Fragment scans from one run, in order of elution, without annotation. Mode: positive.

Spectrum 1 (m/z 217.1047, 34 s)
             m/z    интенсивность
=================================
         96.0492               15
         97.0787               14
        100.0424               14
        108.0627               13
        110.0702               23
        112.9691               14
        125.0704               13
        132.1031               15
        152.0534               15
        167.1292               15
        169.0631               23
        172.9431               18
        211.1138               23
        217.1034              100

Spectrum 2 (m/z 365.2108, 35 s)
             m/z    интенсивность
=================================
        129.1025               39
        130.0850               48
        141.1020               49
        147.1117               53
        157.0962               82
        167.0812               22
        169.0972               27
        185.0920               54
        185.1646               77
        209.0919               21
        238.1185               39
        262.1393              100
        284.1241               50
        333.1743               62

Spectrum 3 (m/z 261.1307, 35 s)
             m/z    интенсивность
=================================
        110.0710                6
        126.0531                7
        129.0976                9
        130.0658                6
        130.0836               12
        138.0682                5
        157.0626                5
        157.0900               10
        170.0613                6
        175.1276                5
        177.9510                7
        180.9334                5
        216.9973                5
        261.1302              100

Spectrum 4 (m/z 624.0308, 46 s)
             m/z    интенсивность
=================================
        393.9693                4
        413.9749                3
        455.9867                3
        475.9926                3
        477.9874                5
        540.0048               14
        558.0154                5
        622.0289              100
        624.0309                3

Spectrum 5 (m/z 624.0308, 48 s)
             m/z    интенсивность
=================================
        331.9512                2
        393.9696                4
        413.9767                3
        455.9844                3
        475.9939                4
        477.9888                7
        540.0053               13
        558.0144                6
        622.0286              100
        624.0302                3

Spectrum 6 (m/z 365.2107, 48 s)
             m/z    интенсивность
=================================
        129.1020               63
        130.0858               45
        141.1020               52
        147.1123               66
        157.0968               82
        167.0823               20
        169.0964               34
        185.0910               60
        185.1643               66
        226.1193               25
        238.1175               29
        262.1389              100
        284.1236               55
        333.1754               57

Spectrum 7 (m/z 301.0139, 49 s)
             m/z    интенсивность
=================================
        102.0909                8
        107.0589               12
        108.0687               30
        169.0631               11
        170.0715                6
        185.0816               49
        186.0892              100
        187.0928                8
        204.0307               17
        206.0272                6
        219.0393                8
        221.0576               64
        222.0593                6
        223.0545               22

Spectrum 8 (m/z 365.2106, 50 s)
             m/z    интенсивность
=================================
        129.1021               54
        130.0857               40
        141.1020               52
        147.1125               62
        157.0965               85
        167.0811               22
        169.0968               42
        185.0914               68
        185.1643               70
        226.1163               20
        238.1179               33
        262.1386              100
        284.1227               63
        333.1753               46

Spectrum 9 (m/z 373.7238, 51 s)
             m/z    интенсивность
=================================
        113.0730               56
        129.1036               80
        130.0849               87
        131.0813               53
        140.0697               45
        147.1122               69
        155.0816               34
        184.1087               55
        185.0907               46
        187.1420               84
        226.1531               64
        248.1578              100
        358.2067               47
        359.1908               68

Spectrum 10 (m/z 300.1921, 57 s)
             m/z    интенсивность
=================================
        109.0692               19
        120.0821               23
        129.1381               19
        133.0851               37
        136.0601               85
        137.0631               35
        155.0795               22
        185.0794               60
        186.0902               95
        204.0311               31
        210.0780               19
        221.0561              100
        222.0652               22
        223.0553               37

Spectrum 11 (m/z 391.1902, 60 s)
             m/z    интенсивность
=================================
        129.0652               42
        129.1015               59
        130.0621               37
        136.0423               34
        136.0773              100
        136.0997               34
        141.0717               32
        143.1190               29
        147.1123               46
        150.0526               33
        159.0769               31
        179.0348               38
        193.0997               46
        195.0789               47

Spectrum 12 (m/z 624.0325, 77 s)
             m/z    интенсивность
=================================
        331.9525                2
        393.9692                4
        413.9761                2
        415.9709                2
        455.9853                4
        475.9917                4
        477.9882                6
        540.0045               15
        558.0143                5
        622.0282              100
        624.0325                3

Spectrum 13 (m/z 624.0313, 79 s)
             m/z    интенсивность
=================================
        331.9521                2
        393.9691                4
        413.9760                3
        415.9702                2
        455.9861                3
        475.9937                4
        477.9888                5
        540.0041               15
        541.0078                2
        558.0159                5
        622.0291              100
        624.0317                3

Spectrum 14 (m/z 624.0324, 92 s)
             m/z    интенсивность
=================================
        393.9695                4
        413.9740                3
        455.9863                4
        475.9921                4
        477.9876                6
        540.0051               14
        541.0103                2
        558.0159                5
        622.0290              100
        624.0325                4

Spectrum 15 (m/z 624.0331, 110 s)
             m/z    интенсивность
=================================
        393.9702                4
        413.9757                2
        455.9866                3
        475.9917                3
        477.9887                7
        540.0055               15
        558.0168                5
        622.0288              100
        624.0326                3

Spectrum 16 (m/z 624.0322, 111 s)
             m/z    интенсивность
=================================
        331.9519                3
        393.9701                4
        413.9755                2
        415.9718                2
        455.9852                4
        475.9919                3
        477.9881                7
        540.0059               13
        541.0078                2
        558.0167                5
        622.0297              100
        624.0343                3

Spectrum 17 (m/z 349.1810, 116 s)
             m/z    интенсивность
=================================
        112.0791               13
        125.0328               10
        129.1074               19
        136.0735               15
        137.0631               11
        142.9719               10
        143.1154               11
        146.0614               10
        147.0794               11
        147.1117               10
        184.0992               10
        193.8167               10
        247.8838               10
        349.1834              100

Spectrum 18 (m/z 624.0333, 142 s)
             m/z    интенсивность
=================================
        331.9523                2
        393.9709                4
        413.9770                3
        415.9701                2
        455.9867                4
        475.9929                3
        477.9871                7
        540.0058               13
        541.0071                3
        558.0146                5
        622.0287              100
        624.0319                2

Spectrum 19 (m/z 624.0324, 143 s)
             m/z    интенсивность
=================================
        331.9523                3
        351.9592                2
        393.9702                4
        413.9755                2
        415.9702                3
        455.9851                3
        475.9906                4
        477.9891                7
        540.0051               16
        558.0168                6
        622.0293              100
        624.0314                3

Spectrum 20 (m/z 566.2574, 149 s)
             m/z    интенсивность
=================================
        102.0563               39
        110.0727               70
        129.1013               39
        135.0318               32
        136.0778               55
        137.0693               30
        152.0568               30
        183.0759               26
        201.0855              100
        202.0956               29
        239.1107               26
        337.2029               48
        428.2159               27
        436.2318               43

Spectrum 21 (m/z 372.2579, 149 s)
             m/z    интенсивность
=================================
        110.0692               30
        120.0792               94
        129.1028              100
        130.0854               29
        131.0827               34
        132.0815               33
        145.0605               35
        147.1091               28
        152.0564               38
        162.0870               24
        204.0993               24
        207.1079               30
        224.1746               29
        235.1035               26

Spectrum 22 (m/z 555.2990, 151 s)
             m/z    интенсивность
=================================
        110.0711               27
        120.0781               25
        129.1019               77
        131.0810               49
        159.0756              100
        207.1142               28
        208.1019               22
        230.1116               38
        232.0866               24
        261.1558               23
        281.1247               26
        374.2432               31
        401.4809               20
        504.7515               19

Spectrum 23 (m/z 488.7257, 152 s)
             m/z    интенсивность
=================================
        110.0709               12
        120.0797              100
        121.0810               15
        129.1033               15
        136.0735               15
        147.1138               11
        152.0566               11
        175.1209               11
        187.0695               16
        219.1089               20
        255.1437               33
        277.1298               11
        343.2112               31
        458.2288               14

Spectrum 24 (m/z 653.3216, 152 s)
             m/z    интенсивность
=================================
        110.0743               18
        120.0810               36
        129.1110               15
        136.0630               43
        152.0563               40
        171.0814               19
        175.1159               21
        197.1227               19
        203.0978               21
        242.1083               24
        271.1459               24
        360.1885               16
        370.2108               18
        653.3250              100

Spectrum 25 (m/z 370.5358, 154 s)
             m/z    интенсивность
=================================
        120.0798               39
        129.1021              100
        130.0856               15
        131.0828               12
        145.0589               25
        159.0762               13
        198.0884               14
        207.1116               17
        209.0936               14
        214.0825               13
        226.1214               14
        232.0950               14
        261.1582               33
        276.1706               23

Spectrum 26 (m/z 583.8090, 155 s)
             m/z    интенсивность
=================================
        113.0734               31
        129.1017              100
        130.1073               36
        131.0805               34
        141.0965               29
        153.0619               28
        162.0869               24
        198.0879               48
        207.1207               27
        216.0989               42
        241.1256               26
        262.1468               24
        276.1668               31
        583.8121               33

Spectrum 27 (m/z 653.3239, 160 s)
             m/z    интенсивность
=================================
        110.0725                9
        120.0795               13
        152.0554                7
        175.1195               15
        185.0928                9
        203.1031                6
        259.1054               19
        259.1406               17
        276.1620               11
        360.1584                6
        461.1939                7
        489.2440                6
        635.3184               11
        653.3203              100

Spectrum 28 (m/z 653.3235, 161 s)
             m/z    интенсивность
=================================
        102.0571               16
        120.0820               52
        129.0998               22
        145.0828               15
        152.0556               14
        167.0872               14
        175.1184               23
        183.0754               16
        185.0924               14
        187.1414               18
        203.1004               20
        259.1078               17
        334.1375               14
        653.3216              100

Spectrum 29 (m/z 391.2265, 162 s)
             m/z    интенсивность
=================================
        120.0813               30
        129.0649               23
        129.1012              100
        130.0841               22
        130.1015               20
        141.1019               30
        147.1101               27
        171.0769               24
        183.1470               24
        210.1578               20
        216.0941               34
        262.1396               43
        284.1245               26
        333.1703               29

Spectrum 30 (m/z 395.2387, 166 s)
             m/z    интенсивность
=================================
        120.0805               64
        129.1034               75
        130.0851               63
        147.1124               70
        187.1089               43
        189.0879               83
        199.1752               58
        215.1427               55
        217.0817              100
        235.1138               43
        248.1591               82
        329.1837               43
        330.1615               41
        393.2116               47

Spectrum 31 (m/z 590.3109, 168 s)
             m/z    интенсивность
=================================
        102.0570               22
        110.0705               67
        127.0858               17
        129.1017              100
        156.0759               17
        167.0927               17
        169.0970               19
        173.0964               17
        187.0710               22
        195.0847               30
        195.1140               26
        231.0927               18
        240.1337               23
        313.1860               19

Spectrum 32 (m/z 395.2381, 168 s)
             m/z    интенсивность
=================================
        120.0807                3
        129.1011                8
        147.1108                3
        169.0930                3
        171.0801                3
        173.1299                3
        181.0617                3
        189.0853                3
        197.1275                3
        199.1794                3
        217.0806                3
        226.1508                4
        244.1667                4
        393.2088              100

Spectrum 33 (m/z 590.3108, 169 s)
             m/z    интенсивность
=================================
        110.0714              100
        129.1015               94
        147.1103               27
        167.0916               41
        183.1514               28
        185.0908               30
        195.1094               25
        203.0997               23
        222.1199               19
        240.0931               24
        240.1357               25
        241.0817               26
        313.1881               21
        321.1606               24

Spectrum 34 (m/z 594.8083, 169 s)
             m/z    интенсивность
=================================
        110.0717              100
        127.0865               14
        129.1025               30
        146.0644               18
        155.0807               17
        156.0769               18
        167.0897               17
        172.1099               20
        174.0581               22
        195.0851               19
        240.1376               17
        321.1654               22
        349.1601               15
        361.1552               16

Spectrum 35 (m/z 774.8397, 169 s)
             m/z    интенсивность
=================================
        104.0523               17
        110.0712              100
        127.0865               17
        146.0639               27
        155.0808               19
        156.0765               42
        174.0571               18
        195.0881               15
        292.1396               15
        321.1630               23
        369.6867               16
        389.1911               16
        544.2588               17
        641.3118               16

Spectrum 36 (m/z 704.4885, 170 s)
             m/z    интенсивность
=================================
        104.0532               11
        110.0715              100
        127.0869               11
        146.0636               13
        155.0813               16
        156.0760               28
        174.0576               11
        195.0877               16
        292.1395               13
        321.1629               12
        361.1952               11
        369.6854               13
        544.2582               19
        641.3099               12

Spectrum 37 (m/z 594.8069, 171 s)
             m/z    интенсивность
=================================
        110.0710              100
        127.0863               20
        129.1034               23
        146.0636               15
        155.0803               28
        156.0765               41
        167.0939               20
        167.1138               15
        174.0577               14
        195.0862               20
        235.1207               14
        269.1583               15
        389.1965               21
        544.2565               16

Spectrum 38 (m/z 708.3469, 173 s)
             m/z    интенсивность
=================================
        110.0697              100
        129.1003               35
        146.0615               24
        155.0799               25
        156.0748               29
        174.0550               16
        195.0829               21
        195.1102               17
        235.1147               18
        275.1204               15
        292.1371               16
        361.1952               17
        544.2546               18
        641.3041               15

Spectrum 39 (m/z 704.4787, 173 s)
             m/z    интенсивность
=================================
        110.0696              100
        127.0847               19
        146.0605               20
        155.0782               27
        156.0750               24
        162.1004               13
        167.0882               17
        174.0563               17
        195.0842               20
        235.1149               14
        321.1567               18
        349.1578               13
        361.1898               17
        544.2539               17

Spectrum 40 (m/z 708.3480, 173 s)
             m/z    интенсивность
=================================
        104.0508               14
        110.0695              100
        129.1000               51
        146.0603               15
        155.0797               27
        156.0741               32
        167.0896               25
        195.0847               18
        240.1299               14
        292.1358               14
        389.1826               14
        544.2533               18
        585.2991               15
        641.3052               17

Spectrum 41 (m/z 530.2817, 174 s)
             m/z    интенсивность
=================================
        110.0695               73
        129.1002               64
        156.0750              100
        167.0911               48
        173.1256               55
        178.0580               27
        195.0847               56
        201.1185               36
        209.0982               24
        216.0945               28
        227.1106               65
        244.1250               36
        287.1324               29
        313.1434               28

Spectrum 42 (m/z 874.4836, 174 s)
             m/z    интенсивность
=================================
        110.0704               38
        146.0624               18
        156.0747               17
        174.0540               12
        235.1130               12
        243.1315               14
        369.6754               17
        376.2111               19
        383.1839               15
        400.2127               15
        475.2836               16
        831.4796               27
        832.4828               13
        874.4839              100

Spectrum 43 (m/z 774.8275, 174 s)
             m/z    интенсивность
=================================
        110.0698              100
        127.0835               17
        146.0614               32
        155.0796               21
        156.0747               40
        174.0557               21
        195.0846               19
        195.1090               17
        321.1573               21
        349.1614               14
        361.1904               15
        369.6821               17
        544.2542               28
        641.3035               18

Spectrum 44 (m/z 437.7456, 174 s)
             m/z    интенсивность
=================================
        101.0690               32
        110.0699               57
        120.0786               41
        129.0994              100
        136.0760               41
        147.1085               58
        173.1256               38
        212.1356               51
        230.1117               35
        237.1294               35
        240.1305               42
        257.1565               38
        258.1403               48
        376.2101               40

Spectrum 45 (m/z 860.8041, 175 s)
             m/z    интенсивность
=================================
        110.0691              100
        127.0832               15
        146.0606               28
        155.0780               16
        156.0735               47
        174.0551               21
        195.0822               16
        235.1146               17
        321.1554               26
        361.1893               18
        369.6799               24
        544.2493               29
        641.2998               27
        738.3516               16

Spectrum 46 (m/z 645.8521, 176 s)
             m/z    интенсивность
=================================
        110.0693              100
        127.0846               17
        146.0601               20
        155.0789               24
        156.0732               19
        167.0885               19
        195.0835               19
        235.1143               15
        292.1352               12
        321.1554               14
        349.1576               13
        361.1898               19
        389.1838               12
        544.2523               17

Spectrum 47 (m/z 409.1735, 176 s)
             m/z    интенсивность
=================================
        110.0701               24
        115.0832               22
        120.0800               21
        129.0992               52
        136.0720               41
        147.1086               24
        155.0798               21
        157.1282               23
        173.1240               50
        175.1137               29
        183.1477               25
        187.1044               26
        251.0969               23
        409.1743              100

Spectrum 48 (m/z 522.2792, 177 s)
             m/z    интенсивность
=================================
        104.0503               25
        110.0687               20
        129.0987               65
        136.0721               29
        167.0814               20
        169.0927               20
        185.0861               19
        185.1611              100
        213.1535               45
        216.0898               19
        244.1204               25
        284.1160               23
        372.1465               21
        412.2100               22

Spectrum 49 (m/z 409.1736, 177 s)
             m/z    интенсивность
=================================
        110.0690               31
        126.0516               24
        127.0845               45
        129.0990               67
        136.0720               41
        147.1093               23
        173.0901               22
        173.1246               30
        175.1137               60
        183.1449               36
        199.1056               23
        244.1554               24
        251.0959               29
        409.1735              100

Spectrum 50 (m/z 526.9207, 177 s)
             m/z    интенсивность
=================================
        102.0521               34
        129.0999               90
        136.0731              100
        143.0786               35
        157.1298               86
        169.0935               28
        175.1157               25
        185.1248               42
        193.0942               33
        199.1072               31
        214.1165               28
        240.1300               45
        271.1353               25
        490.2238               26

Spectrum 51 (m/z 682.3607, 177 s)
             m/z    интенсивность
=================================
        102.0538               21
        110.0690               30
        129.0990               36
        141.0987               33
        169.0929               48
        240.1273               61
        241.0764               30
        283.1773               24
        311.1627               44
        342.1232              100
        360.1315               37
        413.1599               40
        414.1569               23
        532.8087               21

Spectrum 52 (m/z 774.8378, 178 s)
             m/z    интенсивность
=================================
        110.0716              100
        127.0867               12
        146.0630               21
        155.0817               20
        156.0757               32
        167.0922               13
        174.0570               15
        195.0873               18
        235.1185               14
        252.1334               15
        321.1631               14
        349.1664               12
        544.2616               18
        641.3159               16

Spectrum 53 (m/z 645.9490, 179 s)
             m/z    интенсивность
=================================
        110.0713              100
        127.0868               15
        146.0636               16
        155.0814               19
        156.0766               18
        167.0917               10
        174.0579               10
        195.0868               15
        195.1110               10
        235.1184               10
        252.1326               14
        321.1631               10
        361.1970               12
        544.2617               15

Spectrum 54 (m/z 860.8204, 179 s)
             m/z    интенсивность
=================================
        110.0707              100
        146.0632               28
        155.0828               18
        156.0768               53
        167.0912               13
        174.0583               29
        195.0884               20
        321.1633               19
        361.1972               14
        369.6863               19
        544.2632               23
        545.2613               12
        641.3102               12
        738.3652               24

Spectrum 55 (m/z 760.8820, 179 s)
             m/z    интенсивность
=================================
        110.0721               32
        169.0977               33
        240.1342               36
        241.0819               27
        259.0901               33
        301.1577               23
        342.1291              100
        343.1331               29
        360.1402               43
        413.1653               34
        431.1753               22
        444.2401               27
        504.2503               21
        541.2968               35

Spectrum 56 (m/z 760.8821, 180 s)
             m/z    интенсивность
=================================
        110.0712               40
        169.0976               37
        213.0854               21
        240.1339               39
        241.0808               40
        342.1286              100
        343.1289               27
        360.1413               33
        413.1671               80
        431.1758               21
        444.2458               19
        541.2968               28
        545.7957               31
        612.3345               23

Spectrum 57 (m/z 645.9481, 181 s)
             m/z    интенсивность
=================================
        110.0712              100
        127.0866               17
        146.0621               22
        155.0816               28
        156.0768               27
        167.0908               21
        195.0867               20
        195.1121               16
        235.1192               13
        252.1302               15
        275.1252               12
        292.1389               13
        321.1642               12
        544.2631               12

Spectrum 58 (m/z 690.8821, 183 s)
             m/z    интенсивность
=================================
        110.0709               36
        129.1020               33
        167.0918               55
        186.0871               28
        195.0870              100
        216.0974               34
        237.1361               24
        252.1080               31
        489.2812               25
        539.7999               26
        596.8201               23
        597.3273               24
        632.3463               32
        690.8752               36

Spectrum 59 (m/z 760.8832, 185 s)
             m/z    интенсивность
=================================
        169.0974               39
        213.0866               26
        240.1336               42
        241.0806               27
        311.1703               23
        342.1281              100
        343.1311               19
        360.1392               27
        413.1665               53
        431.1757               20
        444.2459               27
        541.2978               46
        542.2984               17
        612.3344               17

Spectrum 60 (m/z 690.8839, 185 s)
             m/z    интенсивность
=================================
        110.0698              100
        122.0706               48
        129.1028               60
        167.0928               63
        173.1259               34
        178.0618               44
        186.0888               55
        189.1208               36
        195.0870               91
        216.0944               40
        287.1350               43
        539.8050               42
        632.3480               48
        632.8481               37

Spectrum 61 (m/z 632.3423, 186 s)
             m/z    интенсивность
=================================
        102.0524               21
        110.0712               24
        129.1017               41
        136.0743               18
        173.1281              100
        174.1342               28
        198.1251               19
        201.1228               38
        216.1315               20
        231.1311               18
        248.1598               33
        254.1524               22
        261.1531               18
        301.1054               30

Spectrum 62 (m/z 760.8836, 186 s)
             m/z    интенсивность
=================================
        169.0970               39
        213.0870               18
        240.1337               44
        241.0816               23
        342.1289              100
        343.1319               18
        360.1397               29
        408.2234               17
        413.1661               63
        431.1754               19
        444.2430               29
        541.2950               21
        545.7977               17
        612.3312               21

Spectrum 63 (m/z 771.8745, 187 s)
             m/z    интенсивность
=================================
        110.0712               56
        146.0635               19
        156.0772               21
        167.0908               17
        169.0969               27
        213.0862               20
        240.1341               26
        241.0815               33
        259.0940               24
        342.1285              100
        360.1389               29
        413.1641               52
        444.2460               32
        771.8727               65

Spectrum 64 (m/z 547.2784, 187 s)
             m/z    интенсивность
=================================
        115.0879               11
        129.1012               17
        136.0754               75
        141.0665               11
        147.1123               20
        157.1333              100
        185.1281               65
        193.0955               19
        256.1654               19
        258.1436               22
        276.1554               16
        279.0978               20
        375.2180               16
        393.1400               21

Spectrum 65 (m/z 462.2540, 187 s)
             m/z    интенсивность
=================================
        110.0704               26
        129.1039               48
        132.1012               29
        145.0612               36
        159.0739               28
        167.0929               52
        173.1267               48
        175.1213               35
        178.0605               29
        187.1064               41
        195.0862               41
        216.1331               28
        219.1335              100
        244.1279               48

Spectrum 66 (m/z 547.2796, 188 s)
             m/z    интенсивность
=================================
        110.0714               16
        129.1016               49
        136.0756               65
        147.1109               27
        157.1329              100
        158.1336               21
        169.0962               21
        175.1182               19
        185.1276               88
        229.1164               19
        256.1642               26
        258.1423               17
        276.1559               19
        393.1356               29

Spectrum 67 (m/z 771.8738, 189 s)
             m/z    интенсивность
=================================
        110.0707               85
        156.0766               31
        169.0968               53
        195.0867               23
        195.1130               25
        213.0858               27
        240.1332               47
        259.0915               25
        342.1285              100
        360.1402               25
        413.1612               73
        431.1794               24
        544.2659               25
        771.8738               56

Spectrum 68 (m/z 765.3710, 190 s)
             m/z    интенсивность
=================================
        110.0711               81
        175.1191               17
        181.1072               26
        209.1028               36
        238.1282               16
        266.1236               18
        337.1968               53
        365.1911               43
        366.1949               18
        408.2337               22
        436.2287               35
        651.8101               30
        652.3060               13
        765.3707              100

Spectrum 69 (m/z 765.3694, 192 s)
             m/z    интенсивность
=================================
        110.0707               84
        157.0959               21
        175.1198               35
        181.1052               25
        209.1006               22
        266.1248               26
        337.1960               48
        365.1909               35
        366.1921               20
        408.2363               26
        436.2320               33
        651.8029               25
        652.3066               19
        765.3708              100

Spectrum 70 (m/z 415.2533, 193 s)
             m/z    интенсивность
=================================
        110.0701               17
        120.0802               24
        129.1004               79
        133.0853              100
        136.0735               23
        140.0780               17
        158.0927               34
        167.0855               17
        169.0941               18
        173.1314               17
        175.1250               23
        177.1115               48
        195.1205               30
        201.1225               20

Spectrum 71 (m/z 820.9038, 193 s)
             m/z    интенсивность
=================================
        169.0964               22
        213.0868               30
        241.0813               23
        298.1379               20
        342.1295              100
        343.1328               17
        360.1388               31
        413.1660               81
        431.1765               26
        472.2745               33
        605.8194               22
        606.3193               15
        640.3644               37
        641.3654               15

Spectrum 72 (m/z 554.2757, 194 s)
             m/z    интенсивность
=================================
        129.1005               26
        136.0729               35
        143.0785               24
        147.1086               22
        157.1302              100
        185.1243               93
        187.1035               14
        193.0937               28
        221.0875               17
        256.1602               25
        258.1389               23
        279.0906               18
        336.1104               28
        407.1461               18

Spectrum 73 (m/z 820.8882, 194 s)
             m/z    интенсивность
=================================
        169.0936               19
        213.0826               23
        241.0769               29
        259.0861               19
        298.1339               19
        342.1214              100
        343.1263               18
        360.1321               32
        413.1584               59
        431.1680               23
        472.2672               43
        605.8051               18
        640.3528               33
        641.3524               15

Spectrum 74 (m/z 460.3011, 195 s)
             m/z    интенсивность
=================================
        110.0700               60
        120.0792               81
        129.0985              100
        133.0852               87
        136.0726               95
        141.0990               63
        156.0743               42
        169.0930               63
        169.1304               67
        175.1169               40
        187.0999               43
        197.1226               58
        201.1195               58
        219.1300               69

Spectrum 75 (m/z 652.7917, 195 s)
             m/z    интенсивность
=================================
        110.0689               15
        129.0991              100
        147.1099               15
        209.0869               11
        213.0818               24
        215.1353               14
        226.1125               54
        244.1238               26
        258.1386               15
        276.1499               17
        344.1205               14
        389.2288               11
        544.1955               30
        652.7934               18

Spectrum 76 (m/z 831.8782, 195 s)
             m/z    интенсивность
=================================
        112.0370               35
        129.0992               62
        152.0578               40
        156.0751               46
        169.0970               82
        241.0757               48
        258.1352               51
        259.0869               60
        326.1605               42
        342.1225              100
        360.1324               69
        413.1570               71
        472.2724               44
        831.8812               83

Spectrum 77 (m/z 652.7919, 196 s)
             m/z    интенсивность
=================================
        129.0994              100
        130.0833               15
        130.1004               10
        147.1089               22
        213.0821               23
        226.1138               39
        244.1246               23
        258.1397               15
        276.1499               13
        344.1182               23
        389.2309               12
        415.1520               11
        544.1961               16
        652.7925               50

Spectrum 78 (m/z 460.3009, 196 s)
             m/z    интенсивность
=================================
        110.0692               61
        120.0778               46
        129.0992               71
        133.0828              100
        136.0734               58
        141.0977               38
        156.0708               41
        175.1137               41
        177.1069               81
        201.1203               48
        221.1372               39
        244.1528               36
        253.1266               38
        415.2419               41

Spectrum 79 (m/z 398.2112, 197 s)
             m/z    интенсивность
=================================
        110.0691               52
        115.9564               45
        120.0785               68
        129.1009              100
        130.0825               36
        136.0726               56
        140.0812               41
        147.1092               29
        159.0865               37
        169.1212               31
        181.0956               51
        186.1208               52
        200.1335               30
        235.1077               28

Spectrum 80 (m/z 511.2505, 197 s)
             m/z    интенсивность
=================================
        102.0530               38
        110.0680               91
        120.0803               57
        129.0998               96
        136.0723              100
        152.0537               52
        173.1263               43
        175.1141               40
        183.1443               35
        185.0887               36
        197.1234               47
        209.0989               45
        216.1378               44
        251.1389               38

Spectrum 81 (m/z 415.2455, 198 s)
             m/z    интенсивность
=================================
        110.0703               38
        120.0788               37
        129.1000               63
        130.0824               29
        133.0831              100
        147.1093               28
        159.1101               38
        175.1105               18
        177.1087               55
        195.0725               18
        199.1020               18
        204.1287               18
        227.0940               22
        244.1572               17

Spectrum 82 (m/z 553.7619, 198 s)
             m/z    интенсивность
=================================
        102.0526               56
        129.0997              100
        130.0841               23
        136.0704               33
        143.0784               25
        147.1092               39
        157.1295               36
        185.1246               44
        187.1052               26
        212.1343               27
        227.0598               23
        230.1436               43
        245.0733               33
        258.1374               26

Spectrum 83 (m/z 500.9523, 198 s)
             m/z    интенсивность
=================================
        102.0535               26
        110.0682               39
        129.0994              100
        159.0866               29
        171.1077               27
        173.1230               32
        185.1602               62
        197.1225               26
        201.1195               27
        216.1300               45
        226.1159               34
        226.1481               30
        227.1419               27
        453.1919               77

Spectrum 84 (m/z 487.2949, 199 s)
             m/z    интенсивность
=================================
        110.0692               21
        117.0636               22
        129.0988              100
        145.0593               26
        147.1104               24
        173.1255               42
        185.1240               19
        201.1191               35
        242.1801               17
        244.1222               18
        272.1536               42
        275.2004               32
        343.1900               22
        388.2793               15

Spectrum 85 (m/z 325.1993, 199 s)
             m/z    интенсивность
=================================
        115.0834               11
        129.0995              100
        130.0849               13
        157.0933               11
        157.1298               12
        159.1085               10
        173.1245               70
        185.1238               14
        201.1194               32
        226.1157               11
        242.1777                9
        244.1253               10
        272.1547               16
        275.2001               16

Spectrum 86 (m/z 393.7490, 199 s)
             m/z    интенсивность
=================================
        120.0784               39
        128.1049               14
        129.0986               51
        130.0821               18
        136.0692               17
        143.1139               22
        147.1107               32
        171.1089               34
        173.1244              100
        174.1323               18
        228.1294               32
        260.1883               16
        299.2001               25
        327.1959               15

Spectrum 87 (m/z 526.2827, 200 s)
             m/z    интенсивность
=================================
        102.0540               19
        129.0999               73
        130.0820               20
        147.1097               33
        157.0574               15
        189.0845               18
        197.1611               23
        217.0763               21
        226.1505               28
        243.1292               13
        244.1600              100
        245.1627               17
        272.0808               13
        357.2437               20

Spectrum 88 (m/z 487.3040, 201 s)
             m/z    интенсивность
=================================
        110.0722               21
        120.0792               25
        129.1015              100
        136.0758               25
        155.0804               22
        159.0752               25
        185.1263               21
        197.1260               31
        201.1231               37
        211.1395               22
        226.1152               25
        243.1721               22
        244.1313               28
        272.1640               38

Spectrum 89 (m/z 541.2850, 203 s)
             m/z    интенсивность
=================================
        110.0711               47
        141.0641               15
        143.1177               71
        156.0761              100
        159.0765               23
        171.1123               58
        187.0699               35
        216.0966               39
        227.1129               83
        228.1167               19
        258.1090               26
        286.1377               66
        287.1345               54
        511.2622               15

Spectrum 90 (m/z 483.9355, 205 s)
             m/z    интенсивность
=================================
        110.0712               37
        129.1018               18
        156.0764               28
        171.1119                8
        171.1486               37
        186.0878               15
        199.1441               11
        209.1020               11
        228.1337               18
        257.1245               13
        266.1602               15
        319.1389               11
        481.2611              100
        482.2643               43

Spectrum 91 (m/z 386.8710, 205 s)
             m/z    интенсивность
=================================
        104.0525               43
        110.0732               29
        129.1013              100
        130.0857               23
        147.1127               21
        167.0822               35
        185.0920               30
        199.1064               83
        200.1379               20
        227.1026               57
        233.0953               21
        244.1637               46
        245.1647               22
        246.0892               28

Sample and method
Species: Homo sapiens
Mass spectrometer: maXis
Study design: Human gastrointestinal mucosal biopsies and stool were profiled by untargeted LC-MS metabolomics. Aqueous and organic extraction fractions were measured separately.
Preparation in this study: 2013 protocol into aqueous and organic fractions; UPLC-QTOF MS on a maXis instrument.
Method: aqueous extract, maXis
Material: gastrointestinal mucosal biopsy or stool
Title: Human dataset
Repository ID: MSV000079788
